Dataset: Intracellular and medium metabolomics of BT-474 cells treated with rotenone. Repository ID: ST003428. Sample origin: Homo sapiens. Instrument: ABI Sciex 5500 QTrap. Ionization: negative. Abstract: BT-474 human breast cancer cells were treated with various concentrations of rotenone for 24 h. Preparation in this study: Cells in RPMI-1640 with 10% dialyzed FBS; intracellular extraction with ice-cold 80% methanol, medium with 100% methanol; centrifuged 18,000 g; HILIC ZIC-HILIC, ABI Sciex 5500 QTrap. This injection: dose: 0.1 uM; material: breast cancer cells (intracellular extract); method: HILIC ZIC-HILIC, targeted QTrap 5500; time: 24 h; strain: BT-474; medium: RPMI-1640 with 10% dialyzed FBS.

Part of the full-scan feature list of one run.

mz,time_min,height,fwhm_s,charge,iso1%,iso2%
269.249,1.42,1.6e4,21,-,-,-
253.217,1.53,7.6e4,23,-,-,-
255.230,1.56,3.6e5,20,-,-,-
227.202,1.57,3.0e4,19,-,-,-
78.960,1.61,9.6e3,6,-,-,-
93.035,1.62,4.0e5,5,-,-,-
195.045,1.62,2.6e5,5,-,-,-
78.960,1.62,1.0e4,5,-,-,-
78.960,1.62,5.7e3,9,-,-,-
88.052,1.71,5.1e4,19,-,-,-
78.960,2.00,7.0e2,4,-,-,-
93.035,2.73,2.1e6,4,-,-,-
195.045,2.73,1.2e6,4,-,-,-
78.960,2.75,2.0e4,8,-,-,-
88.052,2.77,2.2e6,4,-,-,-
59.014,2.77,8.2e5,119,-,-,-
73.030,2.77,4.7e5,9,-,-,-
78.960,2.77,1.6e4,6,-,-,-
78.960,2.79,1.2e4,10,-,-,-
71.014,3.03,1.1e6,25,-,-,-
87.009,3.10,7.5e5,25,-,-,-
147.045,3.84,1.2e6,18,-,-,-
78.960,4.04,5.4e2,3,-,-,-
78.960,4.06,1.2e3,3,-,-,-
78.960,4.07,5.6e2,5,-,-,-
78.960,4.20,4.6e2,4,-,-,-
78.960,4.27,1.5e3,4,-,-,-
78.960,4.29,3.1e3,6,-,-,-
408.011,4.34,7.4e2,6,-,-,-
78.960,4.38,5.4e2,3,-,-,-
78.960,4.44,9.1e3,3,-,-,-
78.960,4.52,1.4e4,3,-,-,-
44.998,4.61,8.3e5,120,-,-,-
408.011,4.72,1.8e4,5,-,-,-
78.960,4.74,4.4e4,7,-,-,-
408.011,4.76,1.6e4,2,-,-,-
78.960,4.77,3.6e4,3,-,-,-
408.011,4.87,2.9e3,3,-,-,-
78.960,4.88,3.5e4,3,-,-,-
408.011,4.93,6.5e3,4,-,-,-
408.011,4.95,1.3e4,3,-,-,-
408.011,4.95,1.8e3,8,-,-,-
78.960,5.00,2.5e5,6,-,-,-
408.011,5.01,1.9e4,3,-,-,-
78.960,5.03,2.7e5,3,-,-,-
78.960,5.06,2.5e5,6,-,-,-
408.011,5.06,1.6e4,6,-,-,-
78.960,5.14,6.5e4,4,-,-,-
408.011,5.14,3.9e3,4,-,-,-
87.009,5.24,2.2e4,19,-,-,-
408.011,5.31,1.9e3,5,-,-,-
78.960,5.32,3.7e3,4,-,-,-
78.960,5.36,5.1e3,3,-,-,-
78.960,5.42,1.1e4,4,-,-,-
408.011,5.42,5.2e3,5,-,-,-
78.960,5.46,2.1e4,4,-,-,-
408.011,5.46,8.6e3,6,-,-,-
78.960,5.47,3.1e4,4,-,-,-
408.011,5.49,2.2e4,4,-,-,-
78.960,5.51,7.6e4,3,-,-,-
78.960,5.53,9.3e4,4,-,-,-
78.960,5.54,1.4e5,4,-,-,-
78.960,5.58,1.8e5,3,-,-,-
78.960,5.60,2.7e5,3,-,-,-
408.011,5.60,8.6e4,4,-,-,-
408.011,5.61,1.1e5,4,-,-,-
408.011,5.65,7.2e4,5,-,-,-
78.960,5.67,2.0e5,3,-,-,-
408.011,5.67,6.5e4,3,-,-,-
78.960,5.70,1.3e5,5,-,-,-
78.960,5.78,2.9e4,5,-,-,-
408.011,5.79,7.5e3,4,-,-,-
408.011,5.83,4.3e3,3,-,-,-
78.960,5.85,9.0e3,4,-,-,-
78.960,5.86,6.9e3,8,-,-,-
408.011,5.88,3.7e3,4,-,-,-
78.960,5.90,7.8e3,5,-,-,-
408.011,5.93,2.9e3,7,-,-,-
120.012,5.97,2.5e4,20,-,-,-
78.960,5.97,2.8e3,6,-,-,-
78.960,5.99,5.2e3,5,-,-,-
408.011,6.01,2.6e3,6,-,-,-
78.960,6.09,1.4e4,5,-,-,-
272.900,6.11,6.1e5,11,-,-,-
78.960,6.11,2.3e4,4,-,-,-
78.960,6.16,3.7e4,7,-,-,-
408.011,6.16,4.0e3,6,-,-,-
88.040,6.19,1.7e6,6,-,-,-
88.040,6.23,3.9e6,5,-,-,-
408.011,6.23,1.6e4,5,-,-,-
87.009,6.23,4.6e3,28,-,-,-
78.960,6.26,6.0e4,5,-,-,-
408.011,6.28,3.9e4,5,-,-,-
88.040,6.30,4.4e6,5,-,-,-
78.960,6.32,2.2e5,5,-,-,-
78.960,6.34,2.3e5,6,-,-,-
408.011,6.34,7.3e4,7,-,-,-
88.040,6.35,3.8e6,5,-,-,-
102.056,6.39,7.2e6,11,-,-,-
128.035,6.39,2.8e6,10,-,-,-
78.960,6.39,2.5e5,6,-,-,-
408.011,6.39,8.2e4,4,-,-,-
88.040,6.42,2.0e6,5,-,-,-
408.011,6.44,6.9e4,5,-,-,-
78.960,6.46,1.8e5,6,-,-,-
79.957,6.48,8.7e6,12,-,-,-
408.011,6.48,3.1e4,4,-,-,-
99.009,6.52,2.0e3,13,-,-,-
115.004,6.61,6.2e5,8,-,-,-
88.040,6.63,2.6e6,7,-,-,-
115.004,6.65,6.4e5,5,-,-,-
408.011,6.65,3.6e3,6,-,-,-
88.040,6.67,2.7e6,11,-,-,-
87.009,6.70,7.8e3,13,-,-,-
78.960,6.72,7.8e3,6,-,-,-
78.960,6.72,5.2e3,6,-,-,-
78.960,6.76,6.9e3,9,-,-,-
408.011,6.82,1.5e3,7,-,-,-
71.014,6.84,3.6e4,5,-,-,-
99.009,6.90,3.9e3,14,-,-,-
73.033,6.92,2.6e4,12,-,-,-
78.960,6.92,2.0e3,6,-,-,-
408.011,6.96,6.1e2,8,-,-,-
88.040,7.00,7.2e4,5,-,-,-
71.014,7.00,3.6e4,5,-,-,-
78.960,7.04,3.8e3,9,-,-,-
408.011,7.04,8.2e2,9,-,-,-
272.900,7.07,2.1e3,7,-,-,-
78.960,7.09,2.7e3,7,-,-,-
78.960,7.09,1.6e3,4,-,-,-
408.011,7.09,6.6e2,5,-,-,-
71.014,7.11,4.4e4,5,-,-,-
115.004,7.13,1.2e4,6,-,-,-
88.040,7.15,3.4e4,12,-,-,-
115.004,7.19,1.5e4,6,-,-,-
120.012,7.21,4.5e5,11,-,-,-
74.007,7.21,1.5e5,10,-,-,-
78.960,7.21,2.8e3,11,-,-,-
115.004,7.25,3.1e4,5,-,-,-
408.011,7.25,1.7e3,8,-,-,-
78.960,7.33,2.2e3,6,-,-,-
408.011,7.39,1.1e3,5,-,-,-
115.004,7.46,3.2e6,11,-,-,-
426.020,7.46,2.8e2,8,-,-,-
71.014,7.48,1.2e6,11,-,-,-
71.014,7.48,2.5e5,13,-,-,-
408.011,7.55,8.2e2,4,-,-,-
78.960,7.68,1.6e3,7,-,-,-
408.011,7.72,7.2e2,7,-,-,-
99.009,7.82,2.1e3,19,-,-,-
78.960,7.90,4.8e2,11,-,-,-
408.011,7.95,2.5e3,8,-,-,-
78.960,7.97,2.2e3,7,-,-,-
408.011,7.99,2.0e3,14,-,-,-
426.020,7.99,1.4e3,12,-,-,-
99.009,8.14,1.6e3,15,-,-,-
78.960,8.20,1.5e3,22,-,-,-
74.007,8.38,8.1e2,9,-,-,-
71.014,8.59,4.8e4,31,-,-,-
78.960,8.66,9.6e2,4,-,-,-
111.009,8.85,7.0e5,33,-,-,-
173.009,9.17,6.5e4,35,-,-,-
78.960,9.19,1.5e3,11,-,-,-
78.960,9.43,1.2e3,8,-,-,-
78.960,9.58,1.2e3,7,-,-,-
78.960,9.88,1.3e3,3,-,-,-
156.078,12.80,2.2e5,17,-,-,-
131.083,12.83,3.4e6,18,-,-,-
